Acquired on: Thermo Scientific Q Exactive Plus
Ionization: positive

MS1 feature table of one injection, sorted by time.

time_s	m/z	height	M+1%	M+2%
493	413.2382	1.9e6	40	-
493	394.2160	6.1e5	21	-
493	119.0492	4.8e5	-	-
494	444.2804	6.7e5	42	-
495	872.5417	3.4e6	43	13
495	459.3034	2.7e6	43	-
495	447.7655	6.0e5	40	-
495	606.3690	4.6e5	26	-
495	497.3114	7.9e5	45	-
496	337.1757	1.1e6	22	-
496	437.2545	1.1e6	43	-
497	426.2459	1.2e6	36	-
497	434.7591	5.6e5	-	-
498	487.2984	5.2e5	48	-
499	680.4060	1.5e6	31	7
500	886.5213	5.7e5	43	13
502	443.7645	3.6e6	46	-
502	435.2512	1.7e6	50	-
502	408.2697	8.3e5	41	-
503	916.5683	3.5e6	46	12
503	466.2935	7.6e5	40	-
503	432.2230	2.9e6	21	3
503	387.1650	2.8e6	20	-
503	481.3168	2.4e6	58	-
503	409.1469	1.7e6	20	-
503	237.0756	6.7e5	11	-
503	469.7786	6.5e5	43	-
503	340.7071	6.3e5	39	-
504	88.0758	1.7e6	-	-
504	349.2202	1.1e6	37	-
505	459.2677	1.2e6	44	-
505	519.3244	7.5e5	51	-
505	300.2170	4.3e5	-	-
506	448.2590	9.7e5	43	-
506	227.1279	5.1e5	16	-
506	400.2905	4.5e5	19	-
506	650.3952	4.7e5	34	-
509	176.0707	6.0e5	-	-
510	371.2332	2.3e6	37	-
510	457.2641	1.9e6	41	-
